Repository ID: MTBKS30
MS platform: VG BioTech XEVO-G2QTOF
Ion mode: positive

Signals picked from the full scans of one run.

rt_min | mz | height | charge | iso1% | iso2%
4.38 | 192.147 | 8.5e2 | - | - | -
4.38 | 825.425 | 6.9e2 | - | - | -
4.38 | 187.059 | 5.6e2 | - | - | -
4.38 | 585.242 | 1.1e3 | - | - | -
4.38 | 469.251 | 6.9e2 | - | - | -
4.38 | 987.495 | 8.8e2 | - | - | -
4.38 | 603.339 | 7.8e2 | - | - | -
4.38 | 205.069 | 5.8e2 | - | - | -
4.38 | 405.275 | 1.0e3 | - | - | -
4.38 | 314.134 | 9.1e2 | - | - | -
4.39 | 624.288 | 1.0e3 | - | - | -
4.39 | 225.150 | 6.8e2 | - | - | -
4.39 | 345.240 | 5.8e2 | - | - | -
4.39 | 624.275 | 8.5e2 | - | - | -
4.39 | 199.060 | 6.6e2 | - | - | -
4.39 | 459.309 | 6.0e2 | - | - | -
4.39 | 585.226 | 8.3e2 | - | - | -
4.39 | 1037.517 | 7.9e2 | - | - | -
4.40 | 267.175 | 1.1e3 | - | - | -
4.40 | 475.216 | 9.7e2 | 1 | 40 | -
4.40 | 239.179 | 1.6e3 | 1 | 23 | -
4.40 | 257.191 | 1.8e3 | - | - | -
4.40 | 1038.517 | 6.4e2 | - | - | -
4.41 | 483.237 | 1.5e3 | - | - | -
4.41 | 610.306 | 7.2e2 | - | - | -
4.41 | 1038.507 | 6.6e2 | - | - | -
4.41 | 627.318 | 5.8e2 | - | - | -
4.41 | 606.278 | 1.1e3 | - | - | -
4.41 | 933.246 | 8.9e2 | - | - | -
4.41 | 627.294 | 8.1e2 | - | - | -
4.41 | 933.289 | 7.8e2 | - | - | -
4.41 | 127.038 | 5.7e2 | - | - | -
4.42 | 567.232 | 6.3e2 | - | - | -
4.42 | 608.292 | 1.2e3 | - | - | -
4.42 | 753.314 | 7.0e2 | - | - | -
4.42 | 1037.513 | 7.0e2 | - | - | -
4.42 | 441.303 | 6.3e2 | 1 | 38 | -
4.42 | 624.282 | 1.2e3 | 1 | 29 | -
4.42 | 377.166 | 8.8e2 | 2 | 42 | -
4.42 | 409.171 | 6.6e2 | - | - | -
4.42 | 207.065 | 5.9e2 | - | - | -
4.42 | 375.242 | 5.8e2 | - | - | -
4.42 | 606.269 | 1.8e3 | 1 | 28 | -
4.42 | 549.213 | 8.0e2 | - | - | -
4.42 | 213.186 | 8.0e2 | - | - | -
4.43 | 192.147 | 8.6e2 | - | - | -
4.43 | 368.162 | 8.2e2 | - | - | -
4.43 | 151.109 | 7.4e2 | - | - | -
4.43 | 239.175 | 5.8e2 | - | - | -
4.43 | 604.259 | 6.6e2 | - | - | -
4.43 | 935.257 | 7.8e2 | - | - | -
4.43 | 217.082 | 5.7e2 | - | - | -
4.44 | 210.156 | 1.7e3 | - | - | -
4.44 | 753.335 | 8.5e2 | - | - | -
4.44 | 192.143 | 7.4e2 | - | - | -
4.44 | 377.161 | 5.8e2 | - | - | -
4.44 | 416.263 | 1.1e3 | - | - | -
4.44 | 935.300 | 7.4e2 | - | - | -
4.44 | 151.114 | 5.8e2 | - | - | -
4.44 | 409.149 | 7.1e2 | - | - | -
4.44 | 626.293 | 5.6e2 | 1 | 62 | -
4.44 | 607.285 | 1.0e3 | - | - | -
4.44 | 608.298 | 8.8e2 | - | - | -
4.44 | 604.247 | 7.3e2 | 1 | 55 | -
4.44 | 225.146 | 6.6e2 | - | - | -
4.45 | 409.165 | 1.2e3 | - | - | -
4.45 | 416.269 | 7.0e2 | - | - | -
4.45 | 163.149 | 5.8e2 | - | - | -
4.45 | 210.159 | 1.4e3 | - | - | -
4.45 | 624.293 | 6.0e2 | 1 | 44 | -
4.45 | 414.191 | 5.9e2 | - | - | -
4.45 | 251.128 | 5.7e2 | - | - | -
4.45 | 610.309 | 1.0e3 | 1 | 42 | 23
4.45 | 414.181 | 6.1e2 | - | - | -
4.46 | 339.108 | 1.7e3 | - | - | -
4.46 | 963.274 | 6.9e2 | - | - | -
4.46 | 473.206 | 6.5e2 | - | - | -
4.46 | 207.138 | 6.8e2 | - | - | -
4.46 | 455.273 | 5.7e2 | - | - | -
4.46 | 593.301 | 1.5e3 | - | - | -
4.46 | 610.306 | 1.1e3 | - | - | -
4.46 | 607.286 | 8.6e2 | - | - | -
4.47 | 195.065 | 8.1e2 | 1 | 19 | -
4.47 | 225.150 | 7.7e2 | - | - | -
4.47 | 339.112 | 1.5e3 | - | - | -
4.47 | 608.277 | 1.0e3 | - | - | -
4.47 | 457.296 | 6.6e2 | - | - | -
4.48 | 593.308 | 7.1e2 | - | - | -
4.48 | 583.221 | 1.5e3 | - | - | -
4.48 | 624.298 | 5.7e2 | - | - | -
4.48 | 711.294 | 7.6e2 | 1 | 28 | -
4.48 | 606.255 | 7.4e2 | - | - | -
4.48 | 590.283 | 6.4e2 | - | - | -
4.48 | 711.253 | 8.8e2 | - | - | -
4.48 | 137.096 | 6.0e2 | - | - | -
4.48 | 195.062 | 5.9e2 | - | - | -
4.49 | 711.280 | 1.5e3 | - | - | -
4.49 | 133.101 | 1.4e3 | - | - | -
4.49 | 608.296 | 1.2e3 | 1 | 39 | -
4.49 | 712.274 | 8.5e2 | - | - | -
